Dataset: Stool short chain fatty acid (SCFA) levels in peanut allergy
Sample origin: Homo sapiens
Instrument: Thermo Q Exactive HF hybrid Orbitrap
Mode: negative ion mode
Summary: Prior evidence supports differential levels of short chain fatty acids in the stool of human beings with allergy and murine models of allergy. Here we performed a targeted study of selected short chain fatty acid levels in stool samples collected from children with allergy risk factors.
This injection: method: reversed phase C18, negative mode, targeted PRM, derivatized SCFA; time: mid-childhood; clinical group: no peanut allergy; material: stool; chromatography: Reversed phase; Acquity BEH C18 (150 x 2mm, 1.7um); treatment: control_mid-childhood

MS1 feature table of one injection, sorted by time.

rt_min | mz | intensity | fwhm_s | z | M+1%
8.76 | 153.9323 | 5.1e3 | 9 | - | -
8.77 | 373.1505 | 9.1e3 | 7 | - | -
8.77 | 181.0156 | 7.5e3 | 11 | - | -
8.77 | 224.9126 | 4.8e3 | 5 | - | -
8.77 | 244.8880 | 5.0e3 | 9 | - | -
8.77 | 269.1396 | 5.0e3 | 17 | - | -
8.77 | 341.1606 | 4.8e3 | 9 | - | -
8.78 | 386.1190 | 9.0e3 | 3 | - | -
8.78 | 268.8685 | 4.9e3 | 16 | - | -
8.79 | 361.2024 | 5.4e3 | 3 | - | -
8.79 | 202.9178 | 5.3e3 | 6 | - | -
8.79 | 169.0498 | 5.0e3 | 3 | - | -
8.80 | 356.1115 | 9.2e3 | 2 | - | -
8.80 | 359.1708 | 5.7e3 | 8 | - | -
8.80 | 167.1069 | 1.2e4 | 16 | - | -
8.80 | 347.0725 | 1.0e4 | 14 | - | -
8.80 | 159.8930 | 6.2e3 | 7 | - | -
8.80 | 383.1000 | 5.2e3 | 2 | - | -
8.81 | 163.8965 | 2.1e4 | 59 | - | -
8.81 | 173.1176 | 6.6e3 | 34 | - | -
8.81 | 162.9116 | 5.1e3 | 5 | - | -
8.81 | 377.8672 | 5.0e3 | 8 | - | -
8.81 | 295.8818 | 5.0e3 | 10 | - | -
8.81 | 316.8874 | 6.2e3 | 22 | - | -
8.82 | 154.9952 | 8.3e3 | 54 | - | -
8.82 | 171.8312 | 6.2e3 | 5 | - | -
8.82 | 444.8913 | 6.6e3 | 6 | - | -
8.82 | 392.8698 | 5.2e3 | 33 | - | -
8.83 | 210.9495 | 4.7e3 | 5 | - | -
8.83 | 351.1928 | 1.8e4 | 3 | 1 | 21
8.83 | 267.9088 | 8.7e3 | 59 | - | -
8.84 | 209.8333 | 1.3e4 | 58 | - | -
8.84 | 213.1128 | 7.6e3 | 10 | - | -
8.84 | 365.8892 | 6.5e3 | 6 | - | -
8.84 | 316.8970 | 5.2e3 | 10 | - | -
8.84 | 352.9124 | 5.1e3 | 3 | - | -
8.84 | 366.8750 | 5.0e3 | 4 | - | -
8.84 | 201.9318 | 5.0e3 | 20 | - | -
8.84 | 305.1872 | 9.2e3 | 3 | - | -
8.84 | 385.8801 | 5.2e3 | 5 | - | -
8.85 | 361.7763 | 1.2e4 | 3 | - | -
8.85 | 365.7713 | 1.2e4 | 4 | - | -
8.85 | 233.9663 | 8.2e3 | 3 | - | -
8.85 | 373.1748 | 5.4e3 | 2 | - | -
8.85 | 196.8943 | 5.2e3 | 4 | - | -
8.85 | 273.9235 | 4.8e3 | 15 | - | -
8.85 | 363.7740 | 2.0e4 | 3 | - | -
8.85 | 394.8871 | 8.1e3 | 2 | - | -
8.85 | 328.8946 | 6.3e3 | 20 | - | -
8.86 | 345.1709 | 6.4e3 | 4 | - | -
8.86 | 255.1238 | 5.7e3 | 6 | - | -
8.86 | 181.9732 | 1.6e4 | 8 | - | -
8.86 | 494.7840 | 6.2e3 | 2 | - | -
8.86 | 424.8185 | 5.3e3 | 11 | - | -
8.86 | 299.0960 | 5.2e3 | 4 | - | -
8.87 | 235.9902 | 8.5e3 | 4 | - | -
8.87 | 416.2293 | 6.3e3 | 3 | - | -
8.87 | 181.0862 | 5.4e3 | 13 | - | -
8.87 | 171.8309 | 5.4e3 | 2 | - | -
8.87 | 350.8585 | 5.2e3 | 10 | - | -
8.87 | 433.8369 | 4.9e3 | 15 | - | -
8.87 | 174.9964 | 1.2e4 | 4 | - | -
8.87 | 273.1345 | 6.7e3 | 21 | - | -
8.87 | 344.1256 | 5.6e3 | 7 | - | -
8.87 | 271.1553 | 5.5e3 | 8 | - | -
8.88 | 227.1286 | 1.0e4 | 7 | - | -
8.88 | 387.1148 | 4.9e3 | 6 | - | -
8.89 | 175.9679 | 9.0e3 | 56 | - | -
8.89 | 224.9126 | 5.4e3 | 7 | - | -
8.89 | 328.1307 | 9.9e3 | 5 | - | -
8.89 | 221.9025 | 7.8e3 | 59 | - | -
8.89 | 349.1093 | 6.6e3 | 5 | - | -
8.89 | 417.9253 | 5.7e3 | 11 | - | -
8.89 | 430.9285 | 5.1e3 | 6 | - | -
8.89 | 184.8950 | 5.0e3 | 17 | - | -
8.90 | 257.1395 | 1.5e4 | 7 | - | -
8.90 | 162.9116 | 5.7e3 | 5 | - | -
8.90 | 175.0604 | 4.8e3 | 4 | - | -
8.91 | 171.8311 | 5.8e3 | 3 | - | -
8.91 | 250.8874 | 1.2e4 | 46 | - | -
8.91 | 425.1257 | 7.7e3 | 8 | - | -
8.91 | 160.8411 | 4.9e3 | 9 | - | -
8.91 | 267.8869 | 4.9e3 | 4 | - | -
8.92 | 159.8930 | 4.7e3 | 8 | - | -
8.92 | 180.9292 | 7.9e3 | 22 | - | -
8.92 | 166.9258 | 6.1e3 | 21 | - | -
8.93 | 351.9010 | 4.8e3 | 22 | - | -
8.93 | 180.0295 | 7.1e3 | 18 | - | -
8.93 | 321.9426 | 4.7e3 | 4 | - | -
8.94 | 269.0854 | 5.6e3 | 6 | - | -
8.95 | 315.1443 | 7.3e3 | 6 | - | -
8.95 | 433.8370 | 5.3e3 | 10 | - | -
8.95 | 168.8354 | 4.8e3 | 16 | - | -
8.95 | 290.9033 | 5.7e3 | 15 | - | -
8.95 | 461.1597 | 4.9e3 | 2 | - | -
8.95 | 390.9017 | 5.4e3 | 12 | - | -
8.95 | 373.1499 | 5.3e3 | 5 | - | -
8.96 | 314.1515 | 2.2e4 | 6 | - | -
8.96 | 257.1759 | 5.8e3 | 5 | - | -
8.96 | 226.9001 | 4.7e3 | 6 | - | -
8.96 | 174.9140 | 1.2e4 | 5 | - | -
8.96 | 235.8614 | 8.9e3 | 5 | - | -
8.96 | 469.1093 | 8.8e3 | 3 | - | -
8.96 | 292.8705 | 5.5e3 | 57 | - | -
8.97 | 437.0985 | 2.3e4 | 3 | - | -
8.97 | 464.1173 | 2.1e4 | 3 | - | -
8.97 | 313.1117 | 1.7e4 | 5 | - | -
8.97 | 290.8735 | 7.2e3 | 59 | - | -
8.97 | 343.8937 | 5.3e3 | 7 | - | -
8.97 | 377.2184 | 5.2e3 | 11 | - | -
8.97 | 154.0136 | 5.1e3 | 5 | - | -
8.97 | 322.8932 | 4.9e3 | 7 | - | -
8.98 | 174.9963 | 1.3e4 | 5 | - | -
8.98 | 235.9897 | 9.2e3 | 1 | - | -
8.98 | 181.0157 | 7.4e3 | 12 | - | -
8.98 | 288.9005 | 7.3e3 | 59 | - | -
8.98 | 171.8312 | 7.1e3 | 4 | - | -
8.98 | 439.0955 | 6.3e3 | 3 | - | -
8.98 | 316.8875 | 5.7e3 | 13 | - | -
8.98 | 183.0268 | 5.6e3 | 35 | - | -
8.98 | 447.1439 | 5.1e3 | 13 | - | -
8.98 | 159.1017 | 1.4e4 | 15 | - | -
8.98 | 372.1570 | 1.3e4 | 16 | - | -
8.98 | 355.1951 | 1.2e4 | 14 | - | -
8.98 | 277.9065 | 6.1e3 | 12 | - | -
8.98 | 361.2024 | 4.8e3 | 2 | - | -
8.99 | 358.1778 | 1.4e4 | 6 | - | -
8.99 | 305.0984 | 9.3e3 | 4 | - | -
8.99 | 365.8890 | 8.3e3 | 2 | - | -
8.99 | 210.9832 | 5.7e3 | 18 | - | -
8.99 | 359.1708 | 5.0e3 | 8 | - | -
8.99 | 439.1412 | 6.6e3 | 18 | - | -
8.99 | 153.9323 | 5.8e3 | 4 | - | -
8.99 | 299.1598 | 4.9e3 | 3 | - | -
9.00 | 301.9183 | 1.4e4 | 59 | - | -
9.00 | 252.8831 | 5.3e3 | 7 | - | -
9.00 | 314.9242 | 4.7e3 | 4 | - | -
9.00 | 371.1173 | 1.0e4 | 4 | - | -
9.00 | 425.1621 | 1.0e4 | 5 | - | -
9.00 | 306.9378 | 5.5e3 | 12 | - | -
9.00 | 216.8534 | 5.0e3 | 12 | - | -
9.01 | 171.8311 | 7.1e3 | 1 | - | -
9.01 | 181.9312 | 5.3e3 | 4 | - | -
9.01 | 187.0605 | 5.0e3 | 6 | - | -
9.01 | 316.8969 | 4.8e3 | 3 | - | -
9.01 | 267.8869 | 5.5e3 | 13 | - | -
9.01 | 253.9036 | 5.0e3 | 8 | - | -
9.02 | 320.8711 | 5.4e3 | 24 | - | -
9.02 | 266.1147 | 5.0e3 | 2 | - | -
9.02 | 345.8643 | 4.8e3 | 3 | - | -
9.02 | 171.8311 | 7.1e3 | 1 | - | -
9.02 | 259.1551 | 5.8e3 | 6 | - | -
9.02 | 273.1709 | 5.5e3 | 4 | - | -
9.02 | 193.9261 | 5.2e3 | 28 | - | -
9.02 | 327.8594 | 5.2e3 | 1 | - | -
9.03 | 235.9903 | 9.2e3 | 7 | - | -
9.03 | 341.1259 | 6.8e3 | 2 | - | -
9.03 | 264.9093 | 4.8e3 | 9 | - | -
9.03 | 325.1481 | 4.7e3 | 5 | - | -
9.03 | 377.8441 | 4.8e3 | 2 | - | -
9.04 | 171.8312 | 6.2e3 | 1 | - | -
9.05 | 389.8918 | 5.1e3 | 8 | - | -
9.05 | 259.9094 | 4.7e3 | 3 | - | -
9.05 | 268.0762 | 7.7e3 | 3 | - | -
9.05 | 351.9010 | 5.5e3 | 10 | - | -
9.06 | 171.8310 | 7.0e3 | 3 | - | -
9.07 | 309.8565 | 8.5e3 | 59 | - | -
9.07 | 174.9153 | 8.4e3 | 4 | - | -
9.07 | 237.9243 | 5.5e3 | 12 | - | -
9.07 | 180.9303 | 6.2e3 | 3 | - | -
9.07 | 409.1305 | 1.2e4 | 5 | - | -
9.07 | 234.1579 | 6.3e3 | 55 | - | -
9.07 | 295.8818 | 5.7e3 | 16 | - | -
9.07 | 166.0137 | 5.5e3 | 14 | - | -
9.08 | 261.8510 | 2.0e4 | 61 | - | -
9.08 | 174.9964 | 1.2e4 | 7 | - | -
9.08 | 160.9346 | 1.0e4 | 55 | - | -
9.08 | 261.8924 | 7.9e3 | 58 | - | -
9.08 | 343.1389 | 6.8e3 | 5 | - | -
9.08 | 160.8411 | 4.7e3 | 6 | - | -
9.08 | 365.8891 | 6.6e3 | 3 | - | -
9.08 | 387.8759 | 5.8e3 | 23 | - | -
9.09 | 236.9362 | 5.2e3 | 8 | - | -
9.10 | 311.0961 | 2.0e4 | 7 | 1 | 21
9.10 | 286.9123 | 4.9e3 | 12 | - | -
9.10 | 447.1438 | 5.1e3 | 11 | - | -
9.10 | 385.8800 | 4.8e3 | 4 | - | -
9.10 | 265.8510 | 1.4e4 | 61 | - | -
9.10 | 257.8191 | 1.0e4 | 56 | - | -
9.10 | 458.8619 | 4.8e3 | 6 | - | -
9.10 | 159.8929 | 4.7e3 | 7 | - | -
9.11 | 215.0921 | 5.8e3 | 22 | - | -
9.11 | 249.9047 | 5.6e3 | 22 | - | -
9.11 | 369.1742 | 5.2e3 | 5 | - | -
9.11 | 322.8931 | 5.0e3 | 4 | - | -
9.11 | 184.8949 | 4.9e3 | 6 | - | -
9.11 | 235.8618 | 9.1e3 | 5 | - | -
9.11 | 468.8970 | 6.2e3 | 15 | - | -
9.11 | 328.1307 | 5.2e3 | 3 | - | -
9.12 | 222.9107 | 4.6e3 | 8 | - | -
9.12 | 168.9194 | 5.3e3 | 2 | - | -
9.13 | 401.1217 | 1.8e4 | 3 | - | -
9.13 | 171.8311 | 6.2e3 | 6 | - | -
9.13 | 263.8894 | 5.6e3 | 45 | - | -
9.13 | 341.1066 | 5.6e3 | 6 | - | -
9.14 | 358.1778 | 1.4e4 | 6 | - | -
9.14 | 425.1619 | 9.1e3 | 5 | - | -
9.14 | 160.8918 | 5.8e3 | 11 | - | -
9.14 | 359.1707 | 5.5e3 | 5 | - | -
9.14 | 316.8969 | 4.8e3 | 5 | - | -
9.14 | 366.1439 | 6.3e3 | 27 | - | -
9.14 | 187.9412 | 6.2e3 | 34 | - | -
9.14 | 384.8847 | 4.9e3 | 3 | - | -
9.14 | 430.9286 | 5.6e3 | 4 | - | -
9.14 | 185.1175 | 4.7e3 | 7 | - | -
9.15 | 344.0491 | 6.9e3 | 3 | - | -
9.15 | 246.1577 | 6.5e3 | 2 | - | -
9.15 | 393.8937 | 5.2e3 | 3 | - | -
9.16 | 342.0513 | 1.0e4 | 3 | - | -
9.16 | 369.1379 | 4.8e3 | 7 | - | -
9.16 | 344.9791 | 8.4e3 | 6 | - | -
9.17 | 243.1478 | 7.1e3 | 2 | - | -
9.17 | 307.1500 | 5.5e3 | 2 | - | -
9.17 | 299.1596 | 4.8e3 | 5 | - | -
9.17 | 259.9093 | 4.8e3 | 7 | - | -
9.17 | 204.9562 | 5.2e3 | 23 | - | -
9.17 | 430.8608 | 5.1e3 | 3 | - | -
9.18 | 222.0516 | 8.4e3 | 2 | - | -
9.19 | 242.8746 | 9.1e3 | 7 | - | -
9.19 | 235.8599 | 6.9e3 | 6 | - | -
9.19 | 151.0391 | 1.7e4 | 17 | - | -
9.19 | 433.1281 | 7.3e3 | 35 | - | -
9.20 | 234.7613 | 6.6e3 | 2 | - | -
9.20 | 193.9316 | 5.9e3 | 52 | - | -
9.20 | 413.1218 | 5.6e3 | 3 | - | -
9.21 | 293.8849 | 1.6e4 | 60 | - | -
9.21 | 318.8750 | 9.0e3 | 59 | - | -
9.21 | 268.8685 | 5.3e3 | 13 | - | -
9.21 | 191.0707 | 4.7e3 | 7 | - | -
9.21 | 385.9392 | 5.9e3 | 45 | - | -
9.21 | 314.8741 | 1.1e4 | 61 | - | -
9.21 | 222.9107 | 5.7e3 | 2 | - | -
9.22 | 355.1223 | 2.1e4 | 7 | - | -
9.22 | 334.9926 | 1.7e4 | 3 | - | -
9.22 | 237.1010 | 1.6e4 | 4 | - | -
9.22 | 285.1166 | 1.2e4 | 4 | - | -
9.22 | 304.0916 | 9.1e3 | 3 | - | -
9.22 | 215.0921 | 4.9e3 | 3 | - | -
9.22 | 153.9323 | 4.7e3 | 13 | - | -
9.22 | 377.8670 | 4.7e3 | 3 | - | -
9.22 | 380.1596 | 4.7e3 | 4 | - | -
9.23 | 420.8414 | 1.3e4 | 60 | - | -
9.23 | 165.0548 | 5.4e3 | 8 | - | -
9.23 | 243.9560 | 5.1e3 | 5 | - | -
9.23 | 358.8610 | 4.7e3 | 4 | - | -
9.23 | 323.9094 | 1.3e4 | 60 | - | -
9.23 | 282.1095 | 1.1e4 | 3 | - | -
9.23 | 235.8631 | 8.6e3 | 3 | - | -
9.24 | 180.8122 | 5.2e3 | 4 | - | -
9.24 | 275.0750 | 1.6e4 | 3 | - | -
9.24 | 234.7612 | 9.1e3 | 2 | - | -
9.24 | 239.1227 | 6.9e3 | 37 | - | -
9.24 | 152.0343 | 6.7e3 | 6 | - | -
9.25 | 335.1478 | 1.0e4 | 2 | - | -
9.25 | 392.1830 | 9.8e3 | 2 | - | -
9.25 | 176.8833 | 8.6e3 | 44 | - | -
9.26 | 245.1131 | 1.5e4 | 1 | - | -
9.26 | 370.8867 | 1.4e4 | 61 | - | -
9.26 | 345.0520 | 1.2e4 | 2 | - | -
9.26 | 379.1198 | 1.1e4 | 6 | - | -
9.26 | 343.0542 | 2.3e4 | 7 | - | -
9.26 | 442.8942 | 1.9e4 | 70 | - | -
9.26 | 174.9133 | 1.3e4 | 6 | - | -
9.27 | 375.1188 | 2.4e4 | 4 | - | -
9.27 | 201.9056 | 1.8e4 | 41 | - | -
9.28 | 198.9221 | 1.7e4 | 6 | - | -
9.28 | 174.9964 | 1.5e4 | 18 | - | -
9.29 | 257.9190 | 2.1e4 | 4 | - | -
9.29 | 325.0867 | 2.1e4 | 4 | - | -
9.29 | 246.9359 | 1.9e4 | 5 | - | -
9.29 | 283.0496 | 1.6e4 | 4 | - | -
9.29 | 209.0849 | 1.6e4 | 3 | - | -
9.29 | 401.9257 | 1.3e4 | 63 | - | -
9.29 | 289.1537 | 2.1e4 | 3 | - | -
9.29 | 396.8913 | 2.0e4 | 65 | - | -
9.29 | 339.0531 | 1.8e4 | 5 | - | -
9.29 | 327.0848 | 1.8e4 | 5 | - | -
9.29 | 155.8732 | 1.8e4 | 4 | - | -
9.29 | 172.9363 | 1.8e4 | 4 | - | -
9.30 | 353.0881 | 2.3e4 | 3 | - | -
9.30 | 333.1768 | 2.1e4 | 3 | - | -
9.31 | 248.9185 | 1.3e4 | 13 | - | -
9.31 | 241.1355 | 2.1e4 | 3 | - | -
9.31 | 176.9513 | 1.2e4 | 13 | - | -
9.32 | 228.9026 | 2.3e4 | 31 | - | -
9.32 | 343.8672 | 1.4e4 | 13 | - | -
9.32 | 322.9138 | 1.4e4 | 3 | - | -
9.32 | 154.9226 | 1.1e4 | 1 | - | -
9.33 | 433.8711 | 1.8e4 | 13 | - | -
9.33 | 296.8903 | 1.7e4 | 13 | - | -
9.33 | 168.0294 | 1.3e4 | 11 | - | -
9.33 | 297.1167 | 9.7e3 | 3 | - | -
9.33 | 154.9178 | 9.1e3 | 12 | - | -
9.33 | 385.1331 | 7.8e3 | 2 | - | -
9.33 | 322.8870 | 1.4e4 | 11 | - | -
9.33 | 234.7614 | 8.1e3 | 3 | - | -
9.33 | 152.0344 | 7.6e3 | 9 | - | -
9.33 | 430.9285 | 6.2e3 | 6 | - | -
9.34 | 160.9346 | 1.2e4 | 13 | - | -
9.34 | 208.0611 | 9.9e3 | 9 | - | -
9.34 | 222.8856 | 9.1e3 | 10 | - | -
9.34 | 324.9427 | 7.4e3 | 10 | - | -
9.34 | 279.0847 | 6.7e3 | 1 | - | -
9.34 | 411.8548 | 6.5e3 | 4 | - | -
9.34 | 157.8714 | 5.7e3 | 2 | - | -
9.34 | 219.9497 | 5.6e3 | 10 | - | -
9.34 | 241.8920 | 1.7e4 | 13 | - | -
9.34 | 220.9126 | 1.2e4 | 12 | - | -
9.34 | 250.1448 | 1.1e4 | 12 | - | -
9.34 | 213.0223 | 6.9e3 | 11 | - | -
9.34 | 256.8463 | 5.9e3 | 2 | - | -
9.35 | 325.1116 | 1.9e4 | 5 | - | -
9.35 | 392.1831 | 8.3e3 | 3 | - | -
9.35 | 310.8623 | 6.4e3 | 11 | - | -
9.35 | 196.9406 | 1.5e4 | 14 | - | -
9.35 | 339.9088 | 8.3e3 | 4 | - | -
9.35 | 187.9412 | 7.3e3 | 10 | - | -
9.35 | 156.9244 | 7.2e3 | 12 | - | -
9.35 | 344.1257 | 5.4e3 | 9 | - | -
9.36 | 252.9966 | 2.0e4 | 77 | - | -
9.36 | 361.8724 | 1.9e4 | 13 | - | -
9.36 | 266.9240 | 1.8e4 | 13 | - | -
9.36 | 237.1010 | 1.6e4 | 4 | - | -
9.36 | 304.0916 | 1.4e4 | 3 | - | -
9.36 | 255.9218 | 1.3e4 | 12 | - | -
9.36 | 242.8747 | 1.1e4 | 3 | - | -
9.36 | 274.9604 | 8.2e3 | 11 | - | -
9.36 | 272.8990 | 8.1e3 | 11 | - | -
9.36 | 181.0157 | 7.8e3 | 6 | - | -
9.36 | 323.9006 | 7.6e3 | 10 | - | -
9.36 | 399.9200 | 7.4e3 | 11 | - | -
9.36 | 282.9536 | 7.2e3 | 6 | - | -
9.36 | 437.8487 | 6.6e3 | 11 | - | -
9.36 | 225.9154 | 6.4e3 | 2 | - | -
9.36 | 328.8945 | 5.9e3 | 2 | - | -
9.36 | 320.8711 | 5.9e3 | 2 | - | -
9.36 | 264.9093 | 5.6e3 | 4 | - | -
9.36 | 162.9116 | 5.5e3 | 6 | - | -
9.36 | 266.9101 | 5.3e3 | 5 | - | -
9.36 | 334.9927 | 2.0e4 | 3 | - | -
9.36 | 216.9368 | 1.4e4 | 14 | - | -
9.36 | 187.9338 | 8.9e3 | 11 | - | -
9.36 | 394.1753 | 7.3e3 | 10 | - | -
9.36 | 433.1281 | 7.1e3 | 10 | - | -
9.36 | 315.1442 | 6.6e3 | 10 | - | -
9.36 | 282.1096 | 1.5e4 | 3 | - | -
9.36 | 277.8768 | 9.6e3 | 12 | - | -
9.36 | 383.1116 | 9.5e3 | 3 | - | -
9.36 | 340.2034 | 6.3e3 | 4 | - | -
9.36 | 361.1296 | 6.1e3 | 2 | - | -
9.36 | 193.9316 | 5.7e3 | 11 | - | -
9.36 | 210.9832 | 4.9e3 | 2 | - | -
9.36 | 180.8121 | 4.8e3 | 3 | - | -
9.37 | 261.8924 | 6.7e3 | 11 | - | -
9.37 | 337.8892 | 6.3e3 | 6 | - | -
9.37 | 292.8705 | 5.8e3 | 10 | - | -
9.37 | 153.9323 | 5.0e3 | 4 | - | -
9.37 | 345.8644 | 4.7e3 | 3 | - | -
9.37 | 273.1709 | 1.2e4 | 3 | - | -
9.37 | 361.2023 | 1.0e4 | 3 | - | -
9.37 | 294.9150 | 8.7e3 | 11 | - | -
9.37 | 308.1254 | 5.5e3 | 1 | - | -
9.37 | 184.8950 | 5.4e3 | 6 | - | -
9.38 | 255.1238 | 6.5e3 | 11 | - | -
9.38 | 323.1688 | 5.1e3 | 9 | - | -
9.38 | 226.1527 | 1.5e4 | 6 | - | -
9.38 | 196.9213 | 9.4e3 | 13 | - | -
9.39 | 352.8538 | 2.3e4 | 15 | - | -
9.39 | 420.8415 | 1.3e4 | 12 | - | -
9.39 | 299.1490 | 1.3e4 | 12 | - | -
9.39 | 325.8623 | 7.8e3 | 11 | - | -
9.39 | 227.0381 | 7.1e3 | 10 | - | -
9.39 | 305.9178 | 6.5e3 | 11 | - | -
9.39 | 263.8895 | 6.3e3 | 8 | - | -
9.39 | 279.0850 | 5.9e3 | 4 | - | -
9.39 | 171.1019 | 5.9e3 | 10 | - | -
9.39 | 188.9325 | 4.7e3 | 2 | - | -
9.39 | 364.8779 | 8.9e3 | 11 | - | -
9.39 | 295.8818 | 6.0e3 | 7 | - | -
9.40 | 388.8915 | 7.7e3 | 11 | - | -
9.40 | 170.8325 | 5.4e3 | 10 | - | -
9.40 | 202.9179 | 4.7e3 | 3 | - | -
9.41 | 327.1274 | 2.3e4 | 8 | - | -
9.41 | 261.8510 | 2.1e4 | 13 | - | -
9.41 | 215.9298 | 1.7e4 | 3 | - | -
9.41 | 217.9278 | 1.5e4 | 3 | - | -
9.41 | 265.8510 | 1.5e4 | 12 | - | -
9.41 | 271.1553 | 1.1e4 | 4 | - | -
9.41 | 223.9018 | 7.9e3 | 11 | - | -
9.41 | 277.9065 | 5.2e3 | 10 | - | -
